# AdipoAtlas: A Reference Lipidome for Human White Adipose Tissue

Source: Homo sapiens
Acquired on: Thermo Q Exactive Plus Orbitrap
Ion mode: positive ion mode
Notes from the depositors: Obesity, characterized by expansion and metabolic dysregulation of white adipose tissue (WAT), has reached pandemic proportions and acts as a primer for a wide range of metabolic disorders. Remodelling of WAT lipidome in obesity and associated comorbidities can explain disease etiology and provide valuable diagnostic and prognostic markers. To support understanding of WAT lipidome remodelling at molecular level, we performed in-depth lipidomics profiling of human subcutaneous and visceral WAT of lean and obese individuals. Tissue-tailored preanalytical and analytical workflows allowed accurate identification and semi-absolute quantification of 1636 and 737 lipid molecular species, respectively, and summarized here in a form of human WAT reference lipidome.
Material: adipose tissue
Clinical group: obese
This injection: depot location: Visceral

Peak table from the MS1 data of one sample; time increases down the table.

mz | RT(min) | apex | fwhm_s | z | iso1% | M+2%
499.983 | 6.15 | 6.5e5 | 5 | - | - | -
268.966 | 6.16 | 1.3e6 | 4 | - | - | -
186.988 | 6.16 | 1.3e6 | 7 | - | - | -
585.985 | 6.16 | 1.3e6 | 4 | - | - | -
1064.974 | 6.16 | 1.2e6 | 9 | - | - | -
844.523 | 6.16 | 1.2e6 | 6 | - | - | -
852.550 | 6.16 | 1.2e6 | 9 | - | - | -
253.974 | 6.16 | 9.3e5 | 8 | - | - | -
228.022 | 6.16 | 7.6e5 | 6 | - | - | -
717.006 | 6.16 | 7.4e5 | 8 | - | - | -
433.031 | 6.16 | 7.0e5 | 8 | - | - | -
638.998 | 6.16 | 6.9e5 | 5 | - | - | -
201.011 | 6.16 | 6.1e5 | 6 | - | - | -
301.141 | 6.16 | 4.6e5 | 9 | - | - | -
582.994 | 6.17 | 2.4e6 | 10 | - | - | -
172.980 | 6.17 | 1.6e6 | 8 | - | - | -
268.982 | 6.17 | 1.6e6 | 5 | - | - | -
1049.531 | 6.17 | 1.2e6 | 6 | - | - | -
885.525 | 6.17 | 1.2e6 | 6 | - | - | -
895.562 | 6.17 | 1.1e6 | 6 | - | - | -
831.994 | 6.17 | 8.5e5 | 6 | - | - | -
836.011 | 6.17 | 8.5e5 | 8 | - | - | -
934.553 | 6.17 | 8.3e5 | 4 | - | - | -
186.986 | 6.17 | 7.5e5 | 8 | - | - | -
608.966 | 6.17 | 6.7e5 | 10 | - | - | -
417.072 | 6.17 | 6.6e5 | 5 | - | - | -
365.017 | 6.17 | 6.5e5 | 9 | - | - | -
1081.009 | 6.17 | 6.4e5 | 5 | - | - | -
979.580 | 6.17 | 6.0e5 | 7 | - | - | -
432.973 | 6.17 | 4.7e5 | 6 | - | - | -
841.590 | 6.17 | 4.3e5 | 3 | - | - | -
718.978 | 6.18 | 1.7e6 | 9 | - | - | -
637.477 | 6.18 | 1.6e6 | 7 | - | - | -
269.016 | 6.18 | 1.3e6 | 7 | - | - | -
514.991 | 6.18 | 1.3e6 | 4 | - | - | -
231.084 | 6.18 | 1.1e6 | 5 | - | - | -
721.518 | 6.18 | 9.7e5 | 7 | - | - | -
335.069 | 6.18 | 8.6e5 | 4 | - | - | -
1159.006 | 6.18 | 8.5e5 | 4 | - | - | -
187.078 | 6.18 | 7.6e5 | 12 | - | - | -
672.005 | 6.18 | 6.6e5 | 4 | - | - | -
186.912 | 6.18 | 6.3e5 | 12 | - | - | -
842.602 | 6.18 | 6.1e5 | 7 | - | - | -
529.023 | 6.18 | 4.7e5 | 7 | - | - | -
350.787 | 6.18 | 4.0e5 | 5 | - | - | -
419.992 | 6.18 | 3.8e5 | 7 | - | - | -
898.591 | 6.19 | 2.4e6 | 7 | 1 | 81 | -
1131.033 | 6.19 | 1.5e6 | 7 | - | - | -
502.980 | 6.19 | 1.4e6 | 5 | - | - | -
749.991 | 6.19 | 9.1e5 | 9 | - | - | -
599.985 | 6.19 | 8.3e5 | 5 | - | - | -
187.005 | 6.19 | 7.7e5 | 12 | - | - | -
187.079 | 6.19 | 5.5e5 | 13 | - | - | -
272.006 | 6.19 | 1.4e6 | 11 | - | - | -
894.559 | 6.19 | 1.3e6 | 5 | - | - | -
277.098 | 6.19 | 1.0e6 | 16 | - | - | -
1171.367 | 6.19 | 8.1e5 | 4 | - | - | -
809.960 | 6.19 | 5.8e5 | 6 | - | - | -
994.998 | 6.20 | 1.7e6 | 9 | 1 | 42 | -
841.983 | 6.20 | 1.1e6 | 10 | - | - | -
1060.580 | 6.20 | 8.0e5 | 6 | - | - | -
787.793 | 6.20 | 8.0e5 | 3 | 1 | 69 | -
854.566 | 6.21 | 1.9e6 | 7 | - | - | -
936.569 | 6.21 | 1.1e6 | 5 | 1 | 63 | -
530.981 | 6.21 | 1.1e6 | 14 | - | - | -
800.981 | 6.21 | 1.0e6 | 11 | - | - | -
884.574 | 6.21 | 7.9e5 | 5 | 1 | 52 | -
681.988 | 6.21 | 6.1e5 | 3 | - | - | -
392.989 | 6.21 | 5.9e5 | 6 | - | - | -
474.992 | 6.21 | 4.5e5 | 4 | - | - | -
350.991 | 6.22 | 2.0e6 | 5 | - | - | -
554.973 | 6.22 | 1.2e6 | 11 | - | - | -
626.986 | 6.22 | 1.1e6 | 11 | - | - | -
468.971 | 6.22 | 9.9e5 | 7 | - | - | -
596.978 | 6.22 | 7.9e5 | 11 | - | - | -
1102.591 | 6.22 | 6.5e5 | 5 | - | - | -
269.045 | 6.22 | 6.2e5 | 3 | - | - | -
733.784 | 6.23 | 8.4e5 | 4 | - | - | -
844.762 | 6.23 | 6.6e5 | 4 | - | - | -
556.996 | 6.23 | 6.4e5 | 7 | - | - | -
501.259 | 6.23 | 5.5e5 | 7 | - | - | -
472.257 | 6.23 | 4.7e5 | 6 | - | - | -
411.010 | 6.23 | 4.2e5 | 9 | - | - | -
938.585 | 6.24 | 2.6e6 | 5 | 1 | 71 | -
433.020 | 6.24 | 1.6e6 | 5 | - | - | -
351.013 | 6.24 | 1.6e6 | 5 | - | - | -
774.786 | 6.24 | 1.3e6 | 4 | 2 | 98 | -
515.028 | 6.24 | 1.0e6 | 4 | - | - | -
408.960 | 6.24 | 7.4e5 | 6 | - | - | -
979.793 | 6.24 | 6.1e5 | 4 | 2 | 75 | -
550.974 | 6.24 | 6.0e5 | 5 | - | - | -
692.783 | 6.24 | 4.1e5 | 4 | - | - | -
446.955 | 6.24 | 3.7e5 | 9 | - | - | -
855.569 | 6.25 | 1.2e6 | 6 | - | - | -
350.992 | 6.25 | 1.0e6 | 3 | - | - | -
856.789 | 6.25 | 1.0e6 | 5 | 2 | 66 | -
364.952 | 6.25 | 8.0e5 | 14 | - | - | -
868.543 | 6.25 | 7.6e5 | 5 | - | - | -
885.763 | 6.25 | 5.8e5 | 3 | - | - | -
926.765 | 6.25 | 5.8e5 | 4 | 2 | 82 | -
